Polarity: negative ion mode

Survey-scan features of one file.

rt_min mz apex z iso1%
15.37 713.172 2.4e1 - -
15.37 123.907 1.2e1 - -
15.38 299.787 2.4e1 - -
15.38 926.229 2.0e1 - -
15.38 831.473 1.0e1 - -
15.39 136.896 3.7e1 - -
15.40 406.269 3.3e1 - -
15.42 114.936 4.4e1 - -
15.42 344.852 1.2e1 - -
15.42 198.858 1.0e1 - -
15.42 395.267 2.4e1 - -
15.43 197.861 1.8e1 - -
15.43 275.789 1.5e1 - -
15.43 183.860 1.0e1 - -
15.44 374.716 3.1e1 - -
15.45 309.754 1.0e1 - -
15.45 721.439 1.0e1 - -
15.45 479.379 9.1e0 - -
15.46 118.928 2.9e1 - -
15.46 925.202 2.1e1 - -
15.47 308.751 1.9e1 - -
15.47 176.860 1.5e1 - -
15.48 407.266 1.2e1 - -
15.48 378.734 9.1e0 - -
15.49 267.794 9.1e0 - -
15.50 126.930 9.8e0 - -
15.51 325.186 3.0e1 - -
15.52 300.772 1.4e1 - -
15.52 222.844 1.0e1 - -
15.53 102.936 2.5e1 - -
15.53 183.862 1.9e1 - -
15.53 284.785 1.3e1 - -
15.53 308.758 2.8e1 - -
15.53 299.777 2.4e1 - -
15.53 713.164 1.8e1 - -
15.53 326.196 9.1e0 - -
15.55 691.515 8.5e0 - -
15.55 395.256 8.2e0 - -
15.56 101.933 4.8e1 - -
15.56 176.856 1.3e1 - -
15.57 144.922 4.4e1 - -
15.57 406.279 3.0e1 - -
15.57 219.818 6.7e0 - -
15.58 274.790 3.2e1 - -
15.59 293.182 2.9e1 - -
15.59 198.864 1.8e1 - -
15.60 667.502 9.1e0 - -
15.62 184.866 2.7e1 - -
15.62 299.781 2.5e1 - -
15.62 214.858 1.7e1 - -
15.62 512.615 1.0e1 - -
15.63 925.234 2.0e1 - -
15.63 392.699 9.1e0 - -
15.64 267.784 1.2e1 - -
15.65 308.754 1.8e1 - -
15.65 135.898 1.1e1 - -
15.66 290.784 1.6e1 - -
15.67 274.788 3.3e1 - -
15.68 217.854 1.7e1 - -
15.68 210.826 1.6e1 - -
15.69 234.823 2.8e1 - -
15.69 174.862 2.1e1 - -
15.69 372.717 1.1e1 - -
15.69 613.423 9.7e0 - -
15.70 113.928 3.8e1 - -
15.70 376.718 2.0e1 - -
15.70 102.932 1.7e1 - -
15.72 308.749 2.7e1 - -
15.72 214.863 1.5e1 - -
15.73 272.790 2.4e1 - -
15.73 465.338 2.1e1 - -
15.73 358.726 1.5e1 - -
15.74 406.269 3.2e1 - -
15.74 494.115 7.1e0 - -
15.75 202.860 1.6e1 - -
15.75 390.712 9.1e0 - -
15.75 275.783 8.1e0 - -
15.75 293.181 3.5e1 - -
15.75 184.867 3.1e1 - -
15.76 201.855 3.6e1 - -
15.76 926.239 2.2e1 - -
15.77 531.110 1.3e1 - -
15.77 685.521 9.2e0 - -
15.77 235.813 9.1e0 - -
15.77 238.834 7.7e0 - -
15.78 481.339 1.2e1 - -
15.78 172.866 1.2e1 - -
15.79 344.866 8.7e0 - -
15.80 439.329 9.1e0 - -
15.81 284.789 1.7e1 - -
15.81 276.791 1.5e1 - -
15.82 485.293 3.4e1 - -
15.82 714.171 1.5e1 - -
15.82 359.153 1.1e1 - -
15.82 169.873 9.0e0 - -
15.82 367.706 5.1e0 - -
15.83 713.506 1.3e1 - -
15.83 135.895 1.3e1 - -
15.84 210.828 1.3e1 - -
15.84 442.160 7.8e0 - -
15.85 355.166 4.6e1 - -
15.86 272.798 1.7e1 - -
15.86 310.747 1.6e1 - -
15.86 267.793 9.1e0 - -
15.86 145.928 8.1e0 - -
15.86 144.922 3.4e1 - -
15.86 125.927 3.3e1 - -
15.86 321.217 9.1e0 - -
15.87 297.782 1.4e1 - -
15.88 325.185 2.6e1 - -
15.88 406.276 2.4e1 - -
15.88 197.857 1.9e1 - -
15.88 283.786 1.8e1 - -
15.89 201.858 3.9e1 - -
15.89 263.165 1.6e1 - -
15.90 274.795 2.7e1 - -
15.91 184.864 3.5e1 - -
15.91 102.937 2.0e1 - -
15.92 141.928 1.2e1 - -
15.92 457.305 1.2e1 - -
15.93 926.233 1.9e1 - -
15.93 637.153 1.2e1 - -
15.93 135.897 1.2e1 - -
15.94 284.788 1.0e1 - -
15.95 118.928 2.7e1 - -
15.95 222.845 1.4e1 - -
15.95 383.714 1.3e1 - -
15.95 290.776 1.2e1 - -
15.95 123.902 1.1e1 - -
15.95 805.641 7.1e0 - -
15.96 125.931 3.9e1 - -
15.96 453.336 2.3e1 - -
15.96 925.225 1.6e1 - -
15.96 276.782 1.1e1 - -
15.96 698.498 8.1e0 - -
15.97 174.867 2.0e1 - -
15.97 656.532 1.3e1 - -
15.97 715.192 1.0e1 - -
15.98 325.187 3.2e1 - -
15.99 925.225 1.6e1 - -
16.00 197.860 1.5e1 - -
16.01 216.856 4.6e1 - -
16.01 214.866 1.3e1 - -
16.01 267.789 1.3e1 - -
16.01 763.566 1.2e1 - -
16.02 263.162 1.5e1 - -
16.02 218.827 3.1e1 - -
16.02 198.864 2.0e1 - -
16.02 306.755 1.1e1 - -
16.03 102.931 2.3e1 - -
16.03 701.508 1.1e1 - -
16.04 406.272 2.9e1 - -
16.04 521.327 1.8e1 - -
16.05 409.272 3.2e1 - -
16.05 218.829 2.7e1 - -
16.05 272.790 1.9e1 - -
16.05 135.902 1.3e1 - -
16.05 141.928 1.0e1 - -
16.07 293.184 2.6e1 - -
16.07 202.861 2.5e1 - -
16.08 1001.246 1.5e1 - -
16.08 201.860 4.3e1 - -
16.08 144.922 3.6e1 - -
16.08 465.340 2.5e1 - -
16.08 424.375 1.3e1 - -
16.09 118.932 1.6e1 - -
16.09 384.696 1.4e1 - -
16.09 715.492 1.0e1 - -
16.10 355.157 9.1e0 - -
16.11 167.872 1.1e1 - -
16.11 299.266 9.1e0 - -
16.12 468.326 2.3e1 - -
16.13 125.928 4.2e1 - -
16.13 655.500 3.2e1 - -
16.13 198.860 1.7e1 - -
16.13 805.613 9.1e0 - -
16.15 485.285 3.1e1 - -
16.15 222.846 1.8e1 - -
16.16 216.856 3.4e1 - -
16.16 406.280 2.4e1 - -
16.16 451.326 1.7e1 - -
16.16 763.568 1.6e1 - -
16.17 713.176 3.1e1 - -
16.17 926.236 2.3e1 - -
16.17 523.353 7.1e0 - -
16.18 637.152 1.1e1 - -
16.19 283.774 1.0e1 - -
16.20 135.898 1.2e1 - -
16.21 236.817 2.3e1 - -
16.21 293.184 2.1e1 - -
16.21 283.780 1.6e1 - -
16.21 486.303 1.2e1 - -
16.22 481.335 5.0e1 - -
16.22 218.827 3.8e1 - -
16.22 667.510 1.5e1 - -
16.22 182.991 1.2e1 - -
16.22 221.832 6.1e0 - -
16.23 174.866 1.1e1 - -
16.24 685.519 4.6e1 - -
16.24 234.822 4.4e1 - -
